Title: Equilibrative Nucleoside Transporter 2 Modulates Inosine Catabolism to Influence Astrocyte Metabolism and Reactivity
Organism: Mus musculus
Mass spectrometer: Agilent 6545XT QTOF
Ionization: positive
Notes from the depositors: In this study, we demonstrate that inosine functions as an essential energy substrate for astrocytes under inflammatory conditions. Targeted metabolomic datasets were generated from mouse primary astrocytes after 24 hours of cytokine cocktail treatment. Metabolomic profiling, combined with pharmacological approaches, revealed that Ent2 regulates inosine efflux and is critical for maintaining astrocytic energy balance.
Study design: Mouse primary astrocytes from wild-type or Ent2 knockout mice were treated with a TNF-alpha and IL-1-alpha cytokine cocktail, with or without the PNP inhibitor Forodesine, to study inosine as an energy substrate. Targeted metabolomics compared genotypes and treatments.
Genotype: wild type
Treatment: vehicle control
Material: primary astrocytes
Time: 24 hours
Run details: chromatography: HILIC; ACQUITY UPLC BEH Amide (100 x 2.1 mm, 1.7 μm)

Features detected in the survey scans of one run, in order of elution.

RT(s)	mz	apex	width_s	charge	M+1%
97	227.127	2.7e2	4	-	-
97	167.107	1.1e3	18	-	-
97	124.076	7.1e2	7	-	-
97	155.070	5.9e2	45	-	-
97	198.149	5.0e2	11	-	-
97	157.086	3.3e2	9	-	-
98	239.127	2.9e2	3	-	-
98	181.123	4.3e2	7	-	-
98	166.086	3.9e2	8	-	-
98	250.891	3.3e2	15	-	-
98	118.122	3.1e2	4	-	-
99	80.050	9.2e2	10	-	-
99	350.028	3.2e2	4	-	-
100	152.107	2.9e2	11	-	-
100	115.050	7.0e2	9	-	-
100	110.059	4.3e2	18	-	-
100	82.998	4.0e2	20	-	-
100	96.045	3.4e2	6	-	-
101	267.097	3.3e2	8	-	-
101	82.040	3.1e2	5	-	-
101	560.415	3.0e2	6	-	-
102	251.982	4.4e2	15	-	-
102	213.068	3.2e2	7	-	-
102	526.337	3.8e2	5	-	-
103	70.065	4.3e2	23	-	-
103	205.120	2.8e2	5	-	-
103	234.917	3.5e2	6	-	-
104	200.037	8.2e2	11	-	-
104	160.098	5.1e2	9	-	-
104	260.186	1.1e3	12	-	-
104	178.134	8.2e2	7	-	-
104	124.025	6.2e2	40	-	-
104	157.169	5.6e2	28	-	-
104	223.108	3.1e2	7	-	-
105	223.977	8.0e2	18	-	-
105	111.055	4.6e2	12	-	-
105	196.169	3.9e2	18	-	-
106	235.020	5.6e2	14	-	-
106	89.059	3.6e2	4	-	-
106	108.080	3.6e2	24	-	-
106	181.124	3.1e2	4	-	-
106	450.008	1.3e3	12	-	-
106	124.077	6.5e2	6	-	-
106	196.083	3.8e2	8	-	-
107	416.969	1.2e3	12	-	-
107	105.954	5.1e2	15	-	-
107	563.110	6.6e2	7	-	-
107	109.076	6.0e2	46	-	-
107	241.002	5.3e2	13	-	-
107	132.102	4.2e2	9	-	-
107	101.108	3.4e2	7	-	-
107	265.003	2.5e2	8	-	-
108	103.955	1.1e3	15	-	-
108	561.069	5.9e2	7	-	-
108	96.080	5.3e2	41	-	-
108	211.134	2.9e2	8	-	-
109	124.086	4.8e2	6	-	-
109	88.076	4.1e2	2	-	-
109	102.091	3.8e2	6	-	-
109	227.126	3.1e2	5	-	-
109	170.118	3.0e2	11	-	-
109	159.168	1.2e3	22	-	-
109	370.106	4.9e2	7	-	-
110	110.096	6.2e2	26	-	-
110	339.141	5.0e2	7	-	-
110	228.194	4.8e2	33	-	-
110	96.045	3.2e2	5	-	-
110	202.105	3.1e2	5	-	-
111	198.196	6.6e2	10	-	-
111	83.085	5.1e2	8	-	-
111	248.063	4.8e2	10	-	-
111	103.086	1.3e3	7	-	-
111	196.143	6.9e2	8	-	-
111	93.044	6.6e2	11	-	-
111	86.070	3.9e2	8	-	-
112	272.185	7.6e2	8	-	-
112	184.180	3.1e2	2	-	-
112	118.122	1.2e3	6	-	-
112	376.183	7.8e2	4	-	-
112	100.112	6.9e2	6	-	-
112	95.024	4.4e2	7	-	-
112	155.107	3.7e2	3	-	-
112	95.060	3.7e2	2	-	-
112	166.086	3.6e2	4	-	-
113	80.948	9.8e2	3	-	-
113	469.993	8.3e2	11	-	-
113	213.069	8.0e2	3	-	-
113	96.922	6.4e2	3	-	-
113	352.043	5.7e2	3	-	-
113	253.061	5.2e2	2	-	-
113	189.073	5.0e2	5	-	-
113	82.945	3.4e2	2	-	-
113	551.427	3.1e2	2	-	-
113	231.080	1.3e3	4	-	-
113	117.105	7.3e2	2	-	-
113	112.895	6.6e2	3	-	-
113	239.015	6.3e2	10	-	-
113	330.057	6.0e2	7	-	-
113	240.101	4.9e2	3	-	-
113	299.015	4.3e2	3	-	-
